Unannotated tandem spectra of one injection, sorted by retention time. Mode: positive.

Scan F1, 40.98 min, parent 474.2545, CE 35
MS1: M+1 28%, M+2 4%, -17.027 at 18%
mz,intensity
163.0386,100
294.1410,2
294.9420,6
324.6866,24
455.2923,4
456.8217,3

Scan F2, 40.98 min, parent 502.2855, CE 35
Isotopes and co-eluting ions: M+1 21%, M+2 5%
mz,intensity
163.0202,100
178.1518,3
295.0558,3
484.3483,3

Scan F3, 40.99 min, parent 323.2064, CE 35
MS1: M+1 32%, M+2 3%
mz,intensity
160.9254,11
201.0831,8
207.1653,10
228.2453,6
231.1291,5
259.1194,6
263.0573,7
275.1464,7
277.0300,6
287.1411,12
291.2940,27
295.1895,7
305.1088,100
308.0938,5

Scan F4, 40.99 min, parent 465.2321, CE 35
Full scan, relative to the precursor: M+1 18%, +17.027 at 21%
mz,intensity
287.1514,10
288.2086,17
301.1264,11
303.0895,100
369.0980,9
399.2843,13
411.0361,8
421.2212,7
429.1353,27
435.2000,17
446.2118,19
447.2397,65
448.3767,15
456.3226,7

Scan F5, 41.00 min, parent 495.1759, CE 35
mz,intensity
247.0270,17
273.1961,8
319.1915,10
329.1180,12
333.0120,19
347.1531,14
355.2574,14
363.1489,29
440.8215,11
449.0751,14
451.3820,18
459.2426,17
476.3871,36
477.3464,100

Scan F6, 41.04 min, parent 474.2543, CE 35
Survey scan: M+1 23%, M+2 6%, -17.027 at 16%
mz,intensity
163.0457,100
295.2114,3
324.6616,27
455.2406,3
456.2187,3
456.9451,2

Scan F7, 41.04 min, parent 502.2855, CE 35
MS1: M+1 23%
mz,intensity
163.0136,100
294.8601,3
483.2768,2
484.1466,4

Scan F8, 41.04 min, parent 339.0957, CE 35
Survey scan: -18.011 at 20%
mz,intensity
118.9602,3
146.9718,100
321.1385,7

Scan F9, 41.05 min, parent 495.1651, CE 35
mz,intensity
229.0335,8
247.1991,34
315.0791,9
319.1160,23
355.1955,7
363.2272,26
379.1844,8
391.0454,7
413.3546,10
434.9279,9
451.2495,19
459.0595,11
476.3565,17
477.2168,100

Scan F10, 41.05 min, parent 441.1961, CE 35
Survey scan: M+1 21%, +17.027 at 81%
mz,intensity
133.0670,2
193.0013,100
397.2912,3
422.4839,3
423.1848,15

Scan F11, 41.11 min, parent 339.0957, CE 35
mz,intensity
118.9806,3
146.9796,100
321.0800,9

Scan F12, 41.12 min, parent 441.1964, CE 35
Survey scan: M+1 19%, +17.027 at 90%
mz,intensity
193.0010,100
230.9496,2
276.0348,3
279.0282,3
397.3122,3
422.3217,3
423.1991,16

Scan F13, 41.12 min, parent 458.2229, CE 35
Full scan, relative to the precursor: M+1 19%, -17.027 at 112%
mz,intensity
144.9842,7
162.8704,19
264.7274,4
302.8885,9
319.9462,10
320.8730,100
338.2673,16
339.0274,99
356.2046,3
413.2470,3
439.2779,11
440.2681,7
440.8915,10
448.5025,3

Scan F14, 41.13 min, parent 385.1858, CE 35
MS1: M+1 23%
mz,intensity
205.1735,2
223.0815,100

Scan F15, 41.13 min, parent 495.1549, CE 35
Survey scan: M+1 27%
mz,intensity
247.2240,53
318.2964,16
319.0405,26
347.1010,28
363.1837,34
373.3556,12
379.2400,16
405.0688,15
451.2971,17
459.1371,14
463.2215,13
476.5834,70
477.3595,100
485.7864,22

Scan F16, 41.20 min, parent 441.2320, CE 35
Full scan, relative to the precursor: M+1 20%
mz,intensity
146.8210,5
193.0329,100
276.1860,3
279.1539,4
308.9843,9
397.2542,2
399.9660,2
405.2245,4
422.3895,3
423.3110,15

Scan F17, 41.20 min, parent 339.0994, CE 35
mz,intensity
118.9686,3
146.9890,100
320.3997,3
321.2535,6

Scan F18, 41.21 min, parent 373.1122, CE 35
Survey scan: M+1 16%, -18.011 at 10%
mz,intensity
205.0521,13
235.1726,10
239.1268,16
252.9588,11
260.8244,10
285.3102,11
291.3649,27
313.1715,15
328.1781,24
337.1293,16
354.4360,54
355.2936,100
358.1296,15
364.4315,13

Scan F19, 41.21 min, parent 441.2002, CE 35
mz,intensity
146.9101,3
193.0009,100
276.1152,3
279.1111,2
308.3700,3
309.1062,7
397.1971,3
399.8700,2
422.3291,3
423.1976,15

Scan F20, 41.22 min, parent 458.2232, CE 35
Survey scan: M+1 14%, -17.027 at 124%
mz,intensity
144.8979,7
162.8365,17
264.9833,6
295.2305,6
302.9724,6
320.1217,14
320.8659,81
338.9426,100
413.2031,9
414.3539,4
439.2191,15
440.2986,15
441.1223,5
448.2727,5

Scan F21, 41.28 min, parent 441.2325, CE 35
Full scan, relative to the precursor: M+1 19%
mz,intensity
129.0622,4
146.8141,9
193.0057,100
276.0168,5
278.9330,6
289.1036,2
309.1239,15
395.1092,2
397.2885,6
399.9859,3
422.3764,3
423.2470,26

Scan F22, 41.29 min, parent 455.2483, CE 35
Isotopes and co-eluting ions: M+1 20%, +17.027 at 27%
mz,intensity
160.8932,18
275.2108,18
287.1680,17
289.2411,8
293.1818,24
305.1346,9
322.9094,27
333.1876,9
351.2109,10
374.3384,8
409.2331,15
411.2630,60
436.3342,26
437.2272,100

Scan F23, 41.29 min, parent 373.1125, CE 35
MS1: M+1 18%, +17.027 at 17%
mz,intensity
210.2126,12
211.0001,19
257.1968,11
278.8517,12
297.2556,10
301.2667,11
310.3517,14
311.0308,15
313.2130,41
341.2366,12
345.2419,37
354.1566,66
355.1616,100
358.2254,12

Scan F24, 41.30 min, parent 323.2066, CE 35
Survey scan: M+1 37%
mz,intensity
137.0926,5
146.9706,5
160.9863,8
201.1742,7
227.1607,5
259.0978,8
261.0970,6
279.1121,8
287.1299,12
291.2043,18
295.1522,8
305.1494,100
308.1954,10
313.9666,11

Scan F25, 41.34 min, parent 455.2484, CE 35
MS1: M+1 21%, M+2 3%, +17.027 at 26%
mz,intensity
160.9336,15
207.0122,10
275.1824,15
287.1641,13
289.1663,8
293.3069,28
305.1021,19
322.9013,8
351.1825,9
409.2609,8
411.3127,50
419.4290,9
436.4103,29
437.2512,100

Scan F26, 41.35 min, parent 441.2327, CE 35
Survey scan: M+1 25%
mz,intensity
128.9230,4
146.8753,12
193.0487,100
235.1731,5
259.1145,4
276.0940,5
279.1608,7
301.1322,6
308.8631,29
397.3049,10
399.9245,8
405.2542,9
422.4536,9
423.2132,67

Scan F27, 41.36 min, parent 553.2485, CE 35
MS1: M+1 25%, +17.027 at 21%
mz,intensity
345.0961,24
346.1543,13
387.2482,13
391.2626,20
405.2957,53
423.2673,65
476.9604,13
491.2917,22
493.1666,24
507.1190,14
509.2985,18
516.8089,16
522.6536,13
535.2180,100

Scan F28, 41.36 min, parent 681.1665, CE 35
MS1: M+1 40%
mz,intensity
271.1016,75
433.1417,100
475.1962,2
519.1934,46
595.2403,50
637.2651,12
663.3026,8

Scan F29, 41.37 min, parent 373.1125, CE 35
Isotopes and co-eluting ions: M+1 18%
mz,intensity
109.0185,16
133.1621,15
151.0999,23
210.0441,35
267.2996,14
286.7759,16
301.3644,21
327.3255,14
331.3150,15
341.2205,13
345.2089,22
349.3082,16
354.3835,44
355.1971,100

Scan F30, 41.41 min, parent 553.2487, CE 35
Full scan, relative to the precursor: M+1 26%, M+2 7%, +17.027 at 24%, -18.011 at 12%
mz,intensity
319.1980,14
359.2181,13
387.3557,16
391.0190,11
405.2877,65
422.6772,16
423.3057,72
477.2845,10
493.2016,14
517.3484,16
523.1713,15
534.0414,16
535.2933,100
543.8768,19

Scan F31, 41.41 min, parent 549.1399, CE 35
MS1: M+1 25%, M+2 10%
mz,intensity
177.0809,3
178.1150,8
179.0872,9
211.0357,87
213.0225,5
282.7147,3
301.0500,100
415.1591,5
459.2151,30
463.2889,26
503.2487,8
505.2027,12
513.2758,4
531.3117,14

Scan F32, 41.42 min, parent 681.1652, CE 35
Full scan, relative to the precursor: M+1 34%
mz,intensity
271.1277,76
433.1465,100
475.2013,2
519.1616,47
594.6188,5
595.2730,47
637.1606,13
663.2868,9

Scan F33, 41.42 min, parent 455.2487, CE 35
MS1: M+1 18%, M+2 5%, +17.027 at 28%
mz,intensity
245.2220,6
275.0684,8
287.2027,6
293.1808,10
305.1136,13
322.8441,13
351.2261,6
409.1547,10
411.1785,49
419.0752,13
427.1927,7
436.4044,15
437.2287,100
446.7439,8

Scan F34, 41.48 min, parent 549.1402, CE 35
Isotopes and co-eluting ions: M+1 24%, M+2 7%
mz,intensity
177.0281,3
178.1276,7
179.0093,13
210.9982,95
213.0715,8
237.0310,5
301.0526,100
415.1383,5
459.1508,35
463.1418,28
503.2840,8
505.2435,10
513.2442,6
531.2001,16

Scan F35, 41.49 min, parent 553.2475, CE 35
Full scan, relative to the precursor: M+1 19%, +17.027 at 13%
mz,intensity
304.2374,11
319.2097,11
359.1901,10
369.2004,17
377.1371,18
387.1890,24
391.2827,10
405.1942,84
423.3018,100
506.9377,11
509.0925,11
517.3785,16
527.4948,10
535.2111,68

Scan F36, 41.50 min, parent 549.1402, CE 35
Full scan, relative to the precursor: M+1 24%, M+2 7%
mz,intensity
178.0327,7
179.0737,11
211.0211,92
212.0344,17
213.1162,7
301.0956,100
302.0776,23
459.0959,34
460.1632,12
463.1324,32
464.2502,9
505.2119,11
531.2071,13
532.2968,7

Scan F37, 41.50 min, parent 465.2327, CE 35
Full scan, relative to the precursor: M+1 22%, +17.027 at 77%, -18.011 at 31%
mz,intensity
194.8814,17
249.0244,20
266.9709,29
275.1519,21
285.0189,25
286.9953,22
303.0653,100
311.0978,22
314.9408,28
333.2259,47
403.4501,16
421.2622,19
446.7656,55
447.3964,83

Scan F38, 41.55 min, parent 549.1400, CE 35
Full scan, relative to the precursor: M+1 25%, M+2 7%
mz,intensity
178.0320,7
179.0738,8
211.0517,85
213.1114,7
237.1257,4
282.8147,4
301.0770,100
387.2388,3
459.1699,32
463.1585,25
503.2482,6
505.2428,9
513.1678,7
531.1656,20

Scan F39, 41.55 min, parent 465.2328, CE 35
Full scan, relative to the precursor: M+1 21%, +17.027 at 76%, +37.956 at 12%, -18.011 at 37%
mz,intensity
267.0745,14
275.1618,13
285.0891,19
287.2521,18
302.9999,80
311.0085,23
314.9755,11
333.0217,33
383.1727,15
419.2740,16
421.2961,16
429.2284,23
446.3222,23
447.2840,100

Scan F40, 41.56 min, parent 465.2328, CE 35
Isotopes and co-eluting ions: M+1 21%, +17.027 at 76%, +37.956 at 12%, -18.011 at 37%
mz,intensity
172.9207,12
201.0951,9
281.1842,11
305.1087,21
311.1567,9
385.2625,9
405.3638,9
406.7949,8
407.4264,47
413.3676,8
431.2401,26
448.6933,50
449.3063,100
458.0299,15

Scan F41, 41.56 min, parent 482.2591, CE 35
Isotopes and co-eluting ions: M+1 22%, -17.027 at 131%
mz,intensity
315.2331,17
350.1378,13
351.2054,27
407.2572,9
436.0537,9
438.2941,20
445.4241,18
446.8528,27
452.1654,11
463.5339,24
464.2808,100
465.4259,24
466.3531,9
467.3008,16

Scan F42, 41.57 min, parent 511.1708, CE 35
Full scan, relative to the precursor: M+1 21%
mz,intensity
335.2468,4
493.2155,100

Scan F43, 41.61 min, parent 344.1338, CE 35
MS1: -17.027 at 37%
mz,intensity
146.9841,2
162.9184,3
164.9213,25
240.2185,3
299.8379,4
315.3924,5
325.3770,21
326.0984,7
326.7275,100
329.1474,2

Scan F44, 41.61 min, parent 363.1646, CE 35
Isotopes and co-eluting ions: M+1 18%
mz,intensity
126.9397,15
187.0937,16
200.9761,13
259.2037,11
261.1135,17
270.9767,12
309.2354,11
317.1331,16
319.1973,15
331.0820,11
335.2993,23
345.2614,100
346.4194,9
354.0235,20

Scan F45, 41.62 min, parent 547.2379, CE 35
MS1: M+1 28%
mz,intensity
209.1090,2
325.1799,3
367.2491,4
371.1104,3
383.1824,8
385.2081,100
415.1957,3
489.4700,2
511.2233,4
528.7591,4
529.3725,17

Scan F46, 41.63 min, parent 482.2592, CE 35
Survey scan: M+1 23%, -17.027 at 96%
mz,intensity
171.1371,17
302.3508,13
316.9354,29
332.3035,16
351.1620,62
407.4069,18
418.7287,20
421.3301,16
437.1669,21
446.2018,24
463.4516,47
464.3686,100
465.5486,43
473.3781,29

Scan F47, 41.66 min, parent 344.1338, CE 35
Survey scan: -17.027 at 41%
mz,intensity
162.9564,4
165.0534,27
325.2071,6
326.0179,9
326.8085,100

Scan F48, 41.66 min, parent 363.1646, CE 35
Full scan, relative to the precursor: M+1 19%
mz,intensity
127.0116,19
187.0743,11
201.1241,13
243.0988,10
271.0283,14
289.0909,11
303.2345,12
309.0479,30
317.2846,19
319.1464,22
327.3089,26
334.1326,11
335.3109,22
345.2594,100

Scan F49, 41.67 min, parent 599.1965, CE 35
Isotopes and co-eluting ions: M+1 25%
mz,intensity
419.1850,4
423.2303,2
431.1841,3
461.1257,22
476.1398,3
477.3287,40
478.5840,2
479.1996,7
485.2471,6
515.1263,4
527.1591,12
545.2172,12
563.2126,100
581.1303,85

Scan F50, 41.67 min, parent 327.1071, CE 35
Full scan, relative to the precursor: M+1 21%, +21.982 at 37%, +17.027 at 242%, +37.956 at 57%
mz,intensity
108.9727,7
137.0728,25
165.0070,61
183.0556,14
214.9295,11
233.0924,14
250.9537,8
267.1824,7
269.1682,20
270.2270,32
291.2015,10
295.2365,8
299.2607,14
309.2127,100

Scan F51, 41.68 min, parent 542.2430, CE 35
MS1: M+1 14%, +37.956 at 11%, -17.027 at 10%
mz,intensity
276.1134,12
333.1641,16
335.1568,11
362.8217,55
378.0552,100
379.3123,45
380.1060,47
475.8271,16
480.7902,12
497.4411,24
498.3790,23
506.2952,13
523.3002,31
524.3729,76

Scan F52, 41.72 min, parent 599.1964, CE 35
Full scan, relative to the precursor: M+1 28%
mz,intensity
419.2259,3
461.2783,20
477.2924,9
479.0281,9
485.2460,6
515.1077,4
527.2128,12
545.1287,8
563.1708,100
581.1281,81

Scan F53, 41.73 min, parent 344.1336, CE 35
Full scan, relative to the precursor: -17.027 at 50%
mz,intensity
162.9171,4
165.0285,25
325.2375,9
326.0356,11
326.7014,100

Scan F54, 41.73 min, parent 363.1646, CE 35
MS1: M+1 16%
mz,intensity
126.9586,19
187.1074,8
261.1495,9
290.8370,13
302.0015,8
303.2283,9
305.2294,9
317.1140,19
319.1332,17
327.0984,14
334.3075,7
335.3212,31
344.3849,34
345.2098,100

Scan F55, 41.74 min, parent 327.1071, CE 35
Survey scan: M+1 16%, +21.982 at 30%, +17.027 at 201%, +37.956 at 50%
mz,intensity
137.1497,25
153.0838,8
165.0147,74
183.0953,17
215.1143,10
233.0807,18
269.2165,30
270.2524,48
281.1487,6
291.0339,6
295.2040,14
298.3337,19
299.3533,19
309.1227,100

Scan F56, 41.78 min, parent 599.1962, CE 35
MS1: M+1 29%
mz,intensity
431.2079,3
461.1320,20
477.2162,3
479.0801,9
485.2450,5
515.1082,6
527.2245,11
545.2380,9
563.2563,100
581.0989,79

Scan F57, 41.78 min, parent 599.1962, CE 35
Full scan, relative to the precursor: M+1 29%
mz,intensity
461.2283,16
477.2350,3
479.1661,7
485.1498,3
515.1948,3
527.1760,7
545.2286,8
563.1859,96
564.2106,11
581.0706,100
582.2134,10

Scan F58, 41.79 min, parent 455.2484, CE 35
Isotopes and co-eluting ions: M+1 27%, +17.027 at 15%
mz,intensity
160.8255,15
189.1719,6
191.1089,13
207.0462,14
275.0980,6
291.2833,22
293.2737,24
322.8117,26
395.1289,6
411.2427,28
419.0376,17
436.4428,23
437.3053,100
446.1514,8

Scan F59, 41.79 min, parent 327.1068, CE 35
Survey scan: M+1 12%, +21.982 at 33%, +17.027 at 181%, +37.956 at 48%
mz,intensity
137.0662,28
164.9754,71
183.0393,16
203.1093,15
215.0304,26
229.1054,8
233.0504,22
250.9856,12
269.1978,29
270.2742,64
281.2863,12
295.3585,12
309.2422,100
311.9384,7

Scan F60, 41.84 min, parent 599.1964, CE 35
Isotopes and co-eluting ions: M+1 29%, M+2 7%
mz,intensity
461.1747,16
479.1367,6
485.2766,3
515.0768,4
527.2215,8
545.1738,6
563.2076,89
564.2699,5
581.1268,100
582.2557,6

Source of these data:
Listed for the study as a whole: Petroselinum crispum, blank sample
Mass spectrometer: LTQ-FT (Thermo Fisher Scientific)
Sample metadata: cultivar: Paramount; organism: Petroselinum crispum; tissue: shoot; treatment: cultivation shelf grown, 15N labeled
Title: LC-MS analysis of parsley
Repository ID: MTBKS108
